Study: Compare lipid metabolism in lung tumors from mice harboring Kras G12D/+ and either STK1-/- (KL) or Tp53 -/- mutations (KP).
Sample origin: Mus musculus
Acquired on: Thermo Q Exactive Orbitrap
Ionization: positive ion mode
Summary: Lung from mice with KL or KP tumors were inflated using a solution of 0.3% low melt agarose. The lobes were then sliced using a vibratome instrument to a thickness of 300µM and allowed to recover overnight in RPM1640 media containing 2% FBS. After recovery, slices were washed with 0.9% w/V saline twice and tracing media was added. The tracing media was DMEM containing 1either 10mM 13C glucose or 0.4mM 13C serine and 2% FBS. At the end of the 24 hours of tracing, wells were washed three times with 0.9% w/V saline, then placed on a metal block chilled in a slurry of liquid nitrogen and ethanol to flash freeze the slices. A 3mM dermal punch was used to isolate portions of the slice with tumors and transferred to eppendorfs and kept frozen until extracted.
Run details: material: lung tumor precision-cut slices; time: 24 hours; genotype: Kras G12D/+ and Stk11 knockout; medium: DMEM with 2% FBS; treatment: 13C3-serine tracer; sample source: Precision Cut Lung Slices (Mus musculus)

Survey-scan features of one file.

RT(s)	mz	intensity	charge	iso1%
831	727.570	6.5e5	-	-
831	635.541	6.3e5	-	-
832	893.700	4.5e6	-	-
832	565.519	4.3e6	1	43
832	675.532	2.9e6	1	33
832	894.739	1.9e6	1	68
832	855.744	1.2e6	-	-
832	895.707	1.1e6	-	-
832	966.739	7.6e5	-	-
832	728.520	7.5e5	-	-
832	737.611	7.5e5	-	-
832	674.635	6.1e5	-	-
832	879.732	4.4e6	-	-
832	653.551	4.3e6	1	44
832	970.786	3.9e6	-	-
832	758.605	2.7e6	1	55
832	884.837	2.2e6	-	-
832	891.727	2.0e6	1	54
832	753.606	8.5e5	-	-
832	524.475	6.8e5	-	-
832	1028.864	6.8e5	-	-
832	547.472	6.5e5	-	-
832	910.780	6.4e5	-	-
832	988.771	5.8e5	-	-
833	700.573	2.0e6	1	34
833	886.783	1.9e6	1	60
833	601.560	1.2e6	-	-
833	659.501	1.1e6	-	-
833	933.788	7.8e5	-	-
833	769.597	6.1e5	-	-
833	621.546	3.5e6	1	56
833	523.509	1.6e6	-	-
833	784.626	9.1e5	1	76
833	726.566	7.7e5	-	-
833	916.797	7.5e5	-	-
833	739.607	7.2e5	-	-
833	935.789	6.5e5	-	-
834	652.551	6.2e6	-	-
834	918.740	1.3e6	-	-
834	523.472	1.3e6	-	-
834	1010.912	1.1e6	-	-
834	883.773	1.1e6	-	-
834	558.546	9.5e5	-	-
834	617.491	8.4e5	-	-
834	945.759	7.6e5	-	-
834	900.789	6.3e5	-	-
834	928.833	7.1e6	1	67
834	890.723	3.1e6	-	-
834	843.722	2.2e6	1	41
834	942.695	2.2e6	1	53
834	728.634	2.2e6	-	-
834	752.604	1.5e6	-	-
834	914.793	1.5e6	-	-
834	916.832	1.1e6	-	-
834	541.519	1.0e6	-	-
834	885.839	9.6e5	-	-
834	830.663	7.3e5	-	-
834	834.602	5.9e5	-	-
835	634.613	6.7e6	1	49
835	932.846	4.9e6	1	59
835	971.789	2.9e6	-	-
835	670.611	2.8e6	-	-
835	968.754	2.2e6	1	72
835	672.617	2.1e6	1	44
835	671.614	2.1e6	-	-
835	798.682	9.1e5	1	49
835	632.624	7.5e5	-	-
835	822.682	6.4e5	-	-
835	817.669	6.3e5	-	-
835	616.603	5.5e6	1	50
835	852.683	1.2e6	1	59
835	876.647	8.6e5	-	-
836	776.653	3.1e6	-	-
836	822.755	1.9e6	-	-
836	800.654	1.4e6	1	45
836	595.605	1.1e6	-	-
836	919.743	7.5e5	-	-
836	685.653	6.5e5	-	-
836	834.789	2.3e6	-	-
836	909.810	2.3e6	-	-
836	992.756	1.2e6	-	-
836	944.755	1.1e6	-	-
836	722.593	8.1e5	-	-
836	936.797	7.6e5	1	58
836	850.653	7.5e5	-	-
836	994.765	6.6e5	-	-
837	714.603	3.2e6	1	49
837	693.543	2.6e6	1	48
837	917.836	6.1e5	-	-
837	671.561	3.7e6	1	55
837	684.650	1.2e6	-	-
837	633.564	7.2e5	-	-
837	890.782	6.5e5	-	-
838	719.643	6.3e5	-	-
838	632.634	2.4e6	1	45
838	777.657	1.3e6	-	-
838	615.580	1.2e6	1	42
838	702.566	9.7e5	-	-
838	832.620	8.2e5	-	-
838	669.543	7.6e5	-	-
838	1013.921	6.9e5	-	-
838	916.741	6.9e5	-	-
838	851.657	6.1e5	-	-
838	762.623	5.9e5	-	-
839	658.576	3.7e6	1	36
839	908.806	3.6e6	-	-
839	918.694	2.9e6	1	74
839	537.524	1.6e6	1	33
839	823.758	1.4e6	-	-
839	1280.076	1.2e6	1	70
839	614.576	1.1e6	-	-
839	520.509	1.0e6	-	-
839	641.551	9.8e5	-	-
839	660.629	9.1e5	-	-
839	666.595	7.3e5	-	-
839	1031.877	6.1e5	-	-
839	667.506	5.4e6	1	46
839	978.774	1.0e6	1	59
840	904.678	7.9e5	-	-
840	754.619	7.1e5	-	-
840	802.669	3.8e6	1	49
840	718.641	2.7e6	-	-
840	626.572	2.3e6	1	40
840	714.588	6.7e5	-	-
841	636.558	1.5e6	1	37
841	591.534	1.4e6	1	51
843	622.577	2.6e6	1	40
843	895.697	1.3e6	-	-
843	1246.030	8.8e5	-	-
843	1242.522	7.3e5	2	111
843	654.639	7.0e5	1	50
843	1641.883	5.8e5	2	143
844	1652.374	9.8e5	1	116
844	1234.537	9.3e5	-	-
844	827.185	9.3e5	-	-
844	727.700	6.4e5	-	-
844	726.696	7.7e5	-	-
844	830.718	7.0e5	-	-
845	853.655	3.3e6	1	60
845	835.174	9.2e5	-	-
845	1245.530	7.2e5	1	54
845	838.182	7.0e5	-	-
845	1235.039	6.6e5	-	-
845	831.720	6.1e5	-	-
845	1067.644	5.9e5	1	83
846	678.566	1.0e6	1	54
846	1245.027	7.1e5	-	-
847	1004.789	2.3e6	1	51
847	691.659	6.4e5	-	-
847	638.635	6.2e5	-	-
847	633.564	6.1e5	-	-
847	636.628	9.5e5	1	60
848	615.534	6.8e5	-	-
848	658.577	3.6e6	1	55
848	586.592	9.9e5	-	-
848	880.679	9.3e5	1	71
848	1244.219	6.9e5	-	-
848	681.661	6.1e5	-	-
849	672.592	3.2e6	1	51
849	940.740	1.5e6	-	-
849	863.696	1.0e6	1	64
849	580.602	9.1e5	1	46
849	644.595	4.2e6	1	49
849	641.550	1.1e6	-	-
849	632.496	8.6e5	-	-
849	910.816	7.3e5	-	-
850	960.897	9.6e5	-	-
850	834.717	8.0e5	-	-
850	876.684	1.7e6	1	50
850	921.756	1.7e6	-	-
850	669.542	1.3e6	1	59
850	958.878	8.1e5	-	-
850	783.614	6.5e5	-	-
851	818.664	3.3e6	1	49
851	647.561	3.1e6	1	33
851	677.654	2.9e6	1	42
851	631.493	1.9e6	-	-
851	943.715	1.9e6	1	77
851	1270.236	1.0e6	1	89
851	893.742	8.0e5	-	-
851	852.728	7.7e5	1	63
851	834.636	6.2e5	-	-
851	677.548	6.1e5	-	-
851	850.667	5.9e5	-	-
851	605.550	3.6e6	1	62
851	654.666	2.5e6	-	-
851	636.656	1.6e6	-	-
851	828.684	1.3e6	1	54
851	1292.218	1.2e6	1	71
851	1303.295	9.9e5	-	-
851	623.503	7.1e5	-	-
851	951.804	6.8e5	-	-
851	763.604	6.2e5	-	-
851	634.540	5.9e5	-	-
852	1325.276	1.2e6	1	90
852	603.462	9.9e5	1	47
852	856.679	8.2e5	-	-
852	608.561	7.1e5	-	-
852	1555.387	6.8e5	-	-
852	622.577	6.7e6	1	39
852	575.501	3.7e6	1	43
852	686.585	3.2e6	1	46
852	708.680	1.2e6	1	42
852	993.758	7.8e5	-	-
852	1078.805	6.4e5	1	83
853	1318.233	5.9e6	1	97
853	612.608	2.9e6	1	42
853	1304.299	1.1e6	1	36
853	1575.363	1.0e6	1	98
853	848.697	6.4e5	-	-
853	1296.251	4.5e6	1	107
853	1553.381	6.5e5	1	111
854	820.669	7.0e5	-	-
854	728.582	6.5e5	-	-
855	707.677	2.4e6	-	-
855	791.695	1.6e6	1	30
855	903.763	1.6e6	1	36
855	902.700	9.7e5	1	62
855	1031.808	8.4e5	-	-
855	1577.371	7.7e5	-	-
855	676.587	7.4e5	-	-
856	814.713	6.8e6	-	-
856	941.743	1.2e6	-	-
856	643.566	9.8e5	-	-
856	964.807	7.1e5	-	-
856	699.610	6.1e5	-	-
856	810.637	6.0e5	-	-
856	1267.150	9.0e5	1	110
856	1315.203	8.5e5	1	121
856	652.659	8.4e5	-	-
856	772.651	7.5e5	-	-
857	802.633	2.7e6	1	51
857	838.702	1.8e6	1	40
857	836.696	1.1e6	1	58
857	698.608	8.4e5	-	-
857	787.622	6.4e5	-	-
857	597.545	3.7e6	1	40
857	672.577	2.6e6	-	-
857	902.760	2.1e6	-	-
857	715.607	9.4e5	-	-
857	653.663	8.4e5	-	-
857	652.587	8.1e5	-	-
857	919.743	7.8e5	-	-
857	634.576	7.1e5	-	-
857	949.711	7.1e5	1	53
857	1054.804	6.4e5	-	-
857	862.640	5.9e5	-	-
858	927.741	7.1e6	1	73
858	845.663	2.9e6	1	66
858	771.647	1.6e6	-	-
858	635.501	1.2e6	1	39
858	1011.916	7.6e5	1	61
858	1216.066	6.8e5	1	94
858	1049.898	5.9e5	1	61
858	885.774	4.3e6	1	42
858	740.619	9.2e5	-	-
859	852.684	2.5e6	1	59
859	1174.055	1.6e6	1	68
859	865.553	1.1e6	-	-
859	617.550	8.6e5	-	-
859	961.900	8.0e5	-	-
859	861.637	7.6e5	-	-
859	790.692	3.0e6	-	-
859	704.582	1.7e6	1	45
859	893.700	6.0e5	-	-
860	828.648	2.1e6	1	59
860	1030.805	1.2e6	-	-
860	758.383	1.0e6	-	-
860	878.746	7.7e5	-	-
860	960.795	7.8e5	-	-
861	628.551	6.5e6	-	-
861	1158.060	6.9e5	1	64
861	1132.045	3.4e6	1	88
861	593.491	2.5e6	1	44
861	565.546	1.2e6	-	-
861	977.757	1.1e6	-	-
862	606.619	4.2e6	1	47
862	1225.139	3.7e6	1	81
862	958.786	2.5e6	1	53
862	957.864	2.1e6	-	-
862	602.521	1.1e6	-	-
862	966.739	7.6e5	1	52
862	613.555	3.0e6	1	33
862	769.701	1.1e6	-	-
862	762.601	6.1e5	-	-
863	878.700	1.9e6	1	57
863	1014.925	6.0e5	-	-
863	919.716	6.0e5	-	-
863	876.648	4.0e6	1	74
863	601.517	2.7e6	-	-
864	955.843	5.7e6	1	51
864	968.756	2.9e6	-	-
864	958.858	1.1e6	-	-
864	1008.878	1.0e6	-	-
864	822.672	8.2e5	1	56
864	826.713	8.0e5	-	-
864	866.662	7.0e5	1	62
864	754.536	6.0e5	-	-
864	776.640	6.0e5	-	-
864	952.833	5.2e6	1	66
864	936.838	9.3e5	1	76
864	889.726	6.0e5	-	-
865	675.532	1.8e6	1	47
865	978.760	9.1e5	1	59
866	957.859	2.1e6	-	-
866	969.758	2.0e6	-	-
866	874.714	7.5e5	-	-
866	996.802	4.3e6	1	69
866	660.593	1.6e6	1	43
867	870.738	1.3e6	-	-
867	656.634	5.1e6	1	51
867	974.808	3.7e6	1	27
867	646.611	2.1e6	1	64
867	696.626	9.9e5	1	54
867	854.723	9.5e5	1	63
867	854.699	9.4e5	1	62
868	608.624	1.6e6	1	34
868	638.559	8.4e5	-	-
868	608.560	7.8e5	-	-
868	657.572	1.1e6	-	-
868	940.676	9.4e5	1	68
868	661.516	7.7e5	1	46
869	645.543	7.0e6	1	43
869	839.698	5.5e6	-	-
869	695.558	2.0e6	1	47
869	846.292	1.4e6	1	86
869	874.630	6.8e5	-	-
870	623.561	2.7e6	1	46
870	673.577	2.6e6	1	46
870	1007.877	1.7e6	-	-
871	604.536	4.0e6	-	-
871	634.640	1.9e6	-	-
871	754.692	1.0e6	-	-
871	669.522	8.6e5	1	54
871	619.506	8.6e5	1	48
872	992.761	1.5e6	-	-
872	1005.868	9.4e5	-	-
872	844.731	2.7e6	1	58
872	716.619	2.2e6	-	-
872	944.711	1.9e6	1	66
872	939.857	1.1e6	-	-
872	523.508	7.7e5	-	-
872	918.848	7.5e5	-	-
873	613.555	2.8e6	1	43
873	674.632	3.4e6	1	30
873	600.584	3.4e6	1	21
873	673.629	2.8e6	-	-
873	847.678	8.3e5	-	-
874	672.625	3.7e6	-	-
874	714.603	1.4e6	-	-
874	717.622	1.3e6	-	-
874	635.644	7.1e5	-	-
874	886.822	7.1e5	-	-
874	852.702	5.9e5	-	-
874	828.648	5.4e6	1	51
874	658.611	1.9e6	1	56
874	826.635	1.7e6	-	-
874	938.853	1.6e6	-	-
874	733.538	1.0e6	1	61
874	836.806	7.0e5	-	-
874	975.748	5.8e5	-	-
875	990.755	4.1e6	1	73
875	947.880	2.3e6	1	55
875	860.734	7.5e5	-	-
875	780.553	6.1e5	-	-
875	693.522	9.5e5	1	52
875	810.791	9.1e5	1	58
876	916.739	5.1e6	1	68
876	905.745	1.5e6	-	-
876	827.638	1.4e6	-	-
876	916.677	1.1e6	1	53
876	841.713	1.0e6	-	-
876	928.797	9.5e5	-	-
876	851.697	9.3e5	-	-
877	637.556	1.6e6	1	62
877	760.617	6.5e5	-	-
877	920.754	4.1e6	1	67
877	1006.880	1.4e6	-	-
878	919.715	1.7e6	-	-
878	759.613	1.1e6	-	-
879	904.743	4.6e6	-	-
879	666.603	3.6e6	1	52
879	881.758	6.6e5	-	-
879	1500.410	2.6e6	1	74
879	1009.889	1.1e6	-	-
880	862.776	2.4e6	1	29
880	644.634	2.2e6	1	55
880	921.714	2.1e6	-	-
880	740.619	8.3e5	1	49
880	941.810	7.6e5	1	47
880	569.550	7.2e5	-	-
880	607.566	2.7e6	1	48
880	872.702	2.1e6	1	27
880	959.882	1.5e6	-	-
880	929.800	6.6e5	-	-
881	852.744	2.6e6	1	59
881	1499.411	1.8e6	-	-
881	663.648	1.7e6	1	42
881	1503.408	9.4e5	-	-
881	892.678	8.6e5	1	52
